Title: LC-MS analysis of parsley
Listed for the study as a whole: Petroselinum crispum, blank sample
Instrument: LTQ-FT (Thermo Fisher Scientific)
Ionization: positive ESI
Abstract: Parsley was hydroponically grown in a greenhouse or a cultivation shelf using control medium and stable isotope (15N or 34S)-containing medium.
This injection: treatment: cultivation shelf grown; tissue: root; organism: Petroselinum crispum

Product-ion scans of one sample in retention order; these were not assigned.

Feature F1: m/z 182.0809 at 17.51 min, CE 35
# m/z;Rel. Int.
135.998;252
164.953;999

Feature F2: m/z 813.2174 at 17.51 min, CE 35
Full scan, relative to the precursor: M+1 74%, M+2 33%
# m/z;Rel. Int.
546.304;748
766.945;999

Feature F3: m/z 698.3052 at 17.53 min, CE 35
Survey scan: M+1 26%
# m/z;Rel. Int.
336.074;181
416.412;999
427.237;204
474.963;415
490.047;826
563.972;699
564.890;421
652.052;365
662.674;272
680.520;337

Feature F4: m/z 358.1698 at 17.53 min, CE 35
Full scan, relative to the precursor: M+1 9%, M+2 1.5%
# m/z;Rel. Int.
162.861;65
180.010;67
258.880;60
288.999;161
294.153;79
295.192;113
296.043;176
297.062;111
306.838;151
314.170;120
324.240;197
324.935;999
341.691;247
342.834;713

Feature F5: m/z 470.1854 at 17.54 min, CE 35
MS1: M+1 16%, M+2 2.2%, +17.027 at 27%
# m/z;Rel. Int.
323.105;85
324.892;70
337.923;86
341.950;143
349.279;52
357.122;61
364.785;65
385.222;99
399.146;99
406.703;64
425.059;318
435.209;111
453.172;999
461.741;72

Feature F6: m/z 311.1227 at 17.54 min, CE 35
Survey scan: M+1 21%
# m/z;Rel. Int.
129.960;101
150.054;41
181.966;999
205.153;39
217.963;33
255.107;36
264.987;721
267.058;37
275.193;32
276.117;29
283.049;150
293.069;260
294.230;132
307.215;29

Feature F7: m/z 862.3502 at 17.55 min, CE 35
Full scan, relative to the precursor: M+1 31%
# m/z;Rel. Int.
401.370;999

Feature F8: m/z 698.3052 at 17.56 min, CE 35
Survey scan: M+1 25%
# m/z;Rel. Int.
456.913;999
475.472;120
510.711;456
518.062;874
569.221;638
592.475;253
634.298;510
653.468;272
654.219;149
664.590;201

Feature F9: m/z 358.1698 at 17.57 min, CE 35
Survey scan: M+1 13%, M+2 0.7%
# m/z;Rel. Int.
162.985;58
258.951;65
276.851;58
289.125;110
294.115;128
294.949;102
295.883;225
296.994;93
306.789;126
314.153;116
324.215;98
324.849;999
341.832;306
342.890;829

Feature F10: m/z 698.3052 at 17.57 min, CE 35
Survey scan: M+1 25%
# m/z;Rel. Int.
362.768;343
519.045;969
535.351;999
654.215;749
681.897;535

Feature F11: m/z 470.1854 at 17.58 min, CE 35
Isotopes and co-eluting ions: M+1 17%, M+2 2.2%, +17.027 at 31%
# m/z;Rel. Int.
262.929;136
288.875;181
295.210;136
337.955;468
339.137;439
340.863;398
342.111;380
349.847;137
381.231;254
399.183;143
425.232;306
427.050;146
447.670;137
453.224;999

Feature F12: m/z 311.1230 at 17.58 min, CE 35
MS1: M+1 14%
# m/z;Rel. Int.
130.054;65
176.848;40
182.087;999
182.976;28
199.917;48
215.124;38
223.109;36
265.088;564
267.015;30
270.319;62
282.923;109
284.938;61
293.207;346
294.185;82

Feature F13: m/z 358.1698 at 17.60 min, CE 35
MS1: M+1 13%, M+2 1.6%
# m/z;Rel. Int.
162.964;65
258.793;93
259.815;58
289.043;189
294.263;207
295.341;136
296.124;185
297.146;111
306.900;130
314.166;112
324.311;219
324.983;999
341.983;362
342.987;801

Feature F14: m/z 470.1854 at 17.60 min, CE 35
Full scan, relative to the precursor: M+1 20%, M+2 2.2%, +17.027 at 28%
# m/z;Rel. Int.
272.831;99
296.302;114
323.115;127
330.706;129
338.230;275
341.110;154
342.006;343
342.954;122
356.987;158
373.138;101
411.120;213
425.070;617
453.235;999
462.315;177

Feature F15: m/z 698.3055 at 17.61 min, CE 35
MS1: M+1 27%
# m/z;Rel. Int.
335.311;225
360.321;999
364.716;164
491.950;244
493.599;219
530.390;753
559.443;139
567.544;133
602.129;262

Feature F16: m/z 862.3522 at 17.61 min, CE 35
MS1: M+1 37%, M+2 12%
# m/z;Rel. Int.
476.099;999
637.141;420
843.228;190

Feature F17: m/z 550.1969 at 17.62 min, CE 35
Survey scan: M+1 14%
# m/z;Rel. Int.
201.206;204
209.866;111
369.305;199
376.149;161
402.996;116
408.915;242
419.002;617
421.088;740
445.936;500
460.060;178
484.120;221
488.949;367
509.103;83
532.292;999

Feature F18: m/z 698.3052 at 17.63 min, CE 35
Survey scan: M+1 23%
# m/z;Rel. Int.
360.207;564
391.134;329
530.071;999
553.302;478
570.642;681
571.497;226
615.342;343
656.110;508
681.392;359
682.270;168

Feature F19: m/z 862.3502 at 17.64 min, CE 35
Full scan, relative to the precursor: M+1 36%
# m/z;Rel. Int.
595.818;999
650.313;287
797.901;684

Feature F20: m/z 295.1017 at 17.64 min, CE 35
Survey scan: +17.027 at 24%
# m/z;Rel. Int.
96.978;351
114.992;703
127.011;126
132.960;334
145.027;543
174.919;139
205.140;186
214.022;140
228.291;190
240.940;599
248.959;400
259.101;751
276.335;171
277.061;999

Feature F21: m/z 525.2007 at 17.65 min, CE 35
# m/z;Rel. Int.
165.070;115
166.081;58
181.989;999
183.097;601
184.066;32
302.979;17
344.139;24
345.181;21
363.005;33
379.231;17
395.151;173
396.192;343
450.704;17
494.294;24

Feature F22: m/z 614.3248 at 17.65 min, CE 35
# m/z;Rel. Int.
334.221;166
434.451;190
442.250;308
451.052;166
481.221;697
483.718;177
484.479;873
485.202;871
492.291;166
532.565;999
548.119;141
551.114;155

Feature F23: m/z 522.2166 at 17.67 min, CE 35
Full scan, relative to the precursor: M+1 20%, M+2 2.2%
# m/z;Rel. Int.
165.070;163
182.077;999
314.193;39

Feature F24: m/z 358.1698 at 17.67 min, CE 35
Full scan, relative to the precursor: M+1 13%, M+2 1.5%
# m/z;Rel. Int.
115.030;74
150.002;27
162.918;35
178.952;28
208.875;146
226.000;32
240.916;21
257.859;32
258.858;392
276.922;23
294.319;247
295.075;999
339.931;83
340.774;511

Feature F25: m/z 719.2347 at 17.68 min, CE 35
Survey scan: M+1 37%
# m/z;Rel. Int.
330.053;191
421.092;697
437.892;419
573.413;844
586.618;215
587.392;223
588.237;260
615.325;999
646.247;192
674.572;955

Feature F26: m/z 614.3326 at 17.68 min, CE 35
# m/z;Rel. Int.
237.212;253
289.125;315
356.209;171
382.932;302
420.312;456
442.950;598
452.140;417
481.280;483
482.506;973
485.098;999
526.397;145

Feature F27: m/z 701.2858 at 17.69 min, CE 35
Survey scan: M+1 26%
# m/z;Rel. Int.
251.146;65
359.348;171
360.684;112
484.941;161
487.720;111
530.286;390
531.074;999
568.977;87
571.912;133
605.022;157
656.987;221

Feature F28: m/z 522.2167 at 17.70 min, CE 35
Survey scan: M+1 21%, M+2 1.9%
# m/z;Rel. Int.
165.053;168
182.043;999
314.020;30

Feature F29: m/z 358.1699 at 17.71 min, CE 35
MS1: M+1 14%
# m/z;Rel. Int.
114.990;75
150.111;35
163.050;27
178.991;32
208.886;125
226.079;23
240.968;21
257.900;35
258.869;373
277.007;27
294.174;133
294.926;999
339.702;37
340.672;497

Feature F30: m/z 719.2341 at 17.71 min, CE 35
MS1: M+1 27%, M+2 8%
# m/z;Rel. Int.
379.742;260
397.331;134
512.395;195
588.207;402
633.342;185
674.391;999

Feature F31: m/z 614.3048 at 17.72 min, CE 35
# m/z;Rel. Int.
356.041;185
406.704;168
422.041;198
465.775;248
481.572;240
485.086;999
514.607;183
539.183;63
549.177;38
550.148;609
566.860;273
570.266;203
596.269;93
597.564;73

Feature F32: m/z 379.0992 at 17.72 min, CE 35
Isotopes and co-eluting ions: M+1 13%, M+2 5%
# m/z;Rel. Int.
201.041;276
219.066;794
246.996;265
251.108;749
305.323;106
306.190;198
307.352;241
319.054;169
321.205;235
335.025;144
336.826;293
344.944;323
352.707;130
363.197;999

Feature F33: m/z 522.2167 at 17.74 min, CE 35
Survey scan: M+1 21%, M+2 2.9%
# m/z;Rel. Int.
165.058;152
182.035;999
313.991;26

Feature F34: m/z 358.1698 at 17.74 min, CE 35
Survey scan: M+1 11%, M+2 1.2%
# m/z;Rel. Int.
114.892;92
150.020;32
163.009;21
178.852;44
208.837;145
226.068;41
240.865;29
258.204;28
258.884;371
276.766;16
295.009;999
339.134;20
339.912;54
340.735;613

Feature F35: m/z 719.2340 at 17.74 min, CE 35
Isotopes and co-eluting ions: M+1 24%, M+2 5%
# m/z;Rel. Int.
242.205;312
379.752;626
590.703;354
674.278;999
692.872;296
702.647;319

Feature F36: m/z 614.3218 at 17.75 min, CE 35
# m/z;Rel. Int.
256.172;168
376.232;103
389.034;102
395.334;273
412.992;159
443.161;119
443.873;252
485.218;999
487.718;196
521.857;125
523.800;156
541.515;267
548.748;190
550.084;132

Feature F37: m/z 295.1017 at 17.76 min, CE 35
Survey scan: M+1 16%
# m/z;Rel. Int.
96.916;405
114.983;809
127.017;114
132.947;399
145.010;509
169.208;110
228.026;120
240.997;464
248.879;287
250.284;191
251.240;82
259.207;735
266.991;154
277.063;999

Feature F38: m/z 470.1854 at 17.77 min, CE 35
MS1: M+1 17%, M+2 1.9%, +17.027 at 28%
# m/z;Rel. Int.
171.006;80
244.024;86
258.910;185
261.142;129
261.975;668
291.920;137
294.987;449
337.223;59
337.934;999
340.256;98
341.082;222
379.075;55
423.824;100
451.240;159

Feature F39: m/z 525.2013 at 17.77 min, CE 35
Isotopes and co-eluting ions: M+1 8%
# m/z;Rel. Int.
164.921;196
165.909;120
182.020;999
183.054;524
184.099;43
185.094;20
345.197;20
362.905;29
379.202;21
383.106;34
392.958;26
395.173;215
396.164;287
404.881;24

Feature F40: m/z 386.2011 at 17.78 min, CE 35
# m/z;Rel. Int.
165.056;235
182.066;999
212.097;164
256.903;234
278.244;141
294.997;322
296.071;361
304.704;327
321.187;166
324.096;319
340.279;820
341.959;724
358.352;168
368.380;585

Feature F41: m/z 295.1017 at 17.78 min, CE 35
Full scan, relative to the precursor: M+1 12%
# m/z;Rel. Int.
96.976;333
114.856;536
133.009;251
145.010;361
198.769;92
204.943;84
214.032;274
228.209;245
240.982;319
249.126;285
250.814;81
258.955;999
276.226;83
277.045;824

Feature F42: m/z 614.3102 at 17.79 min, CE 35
# m/z;Rel. Int.
283.019;208
395.291;128
434.246;133
441.212;76
484.344;72
485.172;999
509.998;243
512.074;287
516.220;119
523.143;121
539.713;72
550.120;363
568.099;55
596.382;59

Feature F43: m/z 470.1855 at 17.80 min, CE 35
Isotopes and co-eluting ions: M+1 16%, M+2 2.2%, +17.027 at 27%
# m/z;Rel. Int.
163.043;39
241.191;82
243.917;95
259.076;72
262.233;332
296.209;27
308.055;34
337.934;999
340.023;103
341.144;346
365.201;123
404.159;72
424.087;217
451.210;126

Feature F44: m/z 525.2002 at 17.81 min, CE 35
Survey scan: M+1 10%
# m/z;Rel. Int.
164.935;141
165.938;43
181.993;999
183.067;492
184.092;46
325.045;15
349.260;17
354.744;11
363.237;21
379.286;13
395.072;163
396.126;190
476.240;20
486.812;31

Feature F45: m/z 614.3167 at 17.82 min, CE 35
# m/z;Rel. Int.
270.218;470
411.363;338
424.204;351
456.746;999
482.178;727
485.158;886
568.095;982
569.147;537
575.962;337
593.888;446
595.642;548
596.290;883
598.885;776
604.894;645

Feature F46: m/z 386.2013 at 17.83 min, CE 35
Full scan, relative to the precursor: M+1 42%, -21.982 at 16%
# m/z;Rel. Int.
165.150;116
182.042;999
238.037;150
254.292;69
258.900;114
295.224;167
314.351;82
318.050;72
324.087;244
328.965;59
333.131;125
342.016;233
367.849;220
368.928;118

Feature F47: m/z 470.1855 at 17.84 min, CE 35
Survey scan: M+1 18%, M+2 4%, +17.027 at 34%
# m/z;Rel. Int.
223.283;30
243.865;59
258.263;58
259.076;87
261.763;515
292.038;148
294.931;366
308.352;37
337.926;999
341.156;394
379.383;65
423.999;123
426.203;59
452.536;35

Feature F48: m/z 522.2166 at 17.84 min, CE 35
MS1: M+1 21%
# m/z;Rel. Int.
165.040;155
166.048;27
182.021;999
183.058;270
184.080;22
314.077;10
315.250;20
353.138;35
362.004;12
394.029;15
395.085;223

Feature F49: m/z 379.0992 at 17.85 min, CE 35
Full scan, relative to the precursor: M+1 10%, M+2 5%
# m/z;Rel. Int.
145.156;99
181.100;90
247.054;969
249.112;111
271.169;100
289.022;245
305.346;857
306.205;107
316.345;175
319.225;123
330.995;165
346.261;83
360.097;349
361.141;999

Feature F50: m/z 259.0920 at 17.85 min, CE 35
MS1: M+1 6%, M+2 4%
# m/z;Rel. Int.
83.954;18
129.968;999

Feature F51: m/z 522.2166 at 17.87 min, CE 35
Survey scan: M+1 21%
# m/z;Rel. Int.
164.950;163
165.961;44
182.033;999
183.035;273
184.154;28
314.075;25
315.006;30
344.051;16
353.387;12
361.727;10
394.274;26
395.206;166
419.227;11

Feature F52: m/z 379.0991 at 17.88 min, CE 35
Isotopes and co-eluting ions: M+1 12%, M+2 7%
# m/z;Rel. Int.
247.085;744
248.837;181
250.136;52
259.009;51
288.182;105
305.253;217
317.103;125
319.251;71
321.025;96
331.103;78
333.039;203
335.132;59
343.160;143
361.240;999

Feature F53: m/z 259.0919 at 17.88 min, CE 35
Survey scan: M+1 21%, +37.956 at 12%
# m/z;Rel. Int.
83.900;17
129.941;999
241.086;10

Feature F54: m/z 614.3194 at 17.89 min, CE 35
# m/z;Rel. Int.
220.003;165
274.001;368
306.888;192
316.864;288
395.471;566
422.308;208
433.287;367
452.056;387
484.923;933
516.013;489
523.281;999
523.942;322
565.151;226
567.922;579

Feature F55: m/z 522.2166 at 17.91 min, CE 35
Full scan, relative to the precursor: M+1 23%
# m/z;Rel. Int.
165.020;165
166.135;78
181.998;999
183.148;458
294.988;13
345.235;41
353.312;17
364.149;17
390.977;47
393.959;79

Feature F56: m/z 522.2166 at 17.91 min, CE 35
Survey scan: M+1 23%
# m/z;Rel. Int.
165.018;157
166.076;42
182.014;999
183.042;256
184.178;19
343.994;18
353.971;16
361.877;11
393.968;11
395.129;188

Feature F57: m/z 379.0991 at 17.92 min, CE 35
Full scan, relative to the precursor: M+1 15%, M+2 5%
# m/z;Rel. Int.
112.128;46
129.053;61
171.100;79
181.107;246
247.175;776
264.797;52
275.321;90
289.062;63
303.815;98
321.383;73
334.389;99
343.148;156
360.124;119
361.201;999

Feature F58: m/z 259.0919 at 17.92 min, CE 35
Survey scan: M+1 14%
# m/z;Rel. Int.
84.036;18
129.969;999
240.929;13

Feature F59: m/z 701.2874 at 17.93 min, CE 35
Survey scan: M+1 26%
# m/z;Rel. Int.
360.726;130
380.921;75
495.427;469
531.629;265
532.388;999
550.446;346
551.201;315
574.229;216
643.001;175
657.633;275
667.518;319
685.540;105

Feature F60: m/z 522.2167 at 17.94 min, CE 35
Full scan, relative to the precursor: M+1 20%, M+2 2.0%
# m/z;Rel. Int.
165.029;120
166.127;43
182.058;999
183.107;417
313.840;35
314.833;51
324.359;15
345.117;17
352.317;82
364.149;37
392.923;20
393.977;93
395.012;15
432.209;15
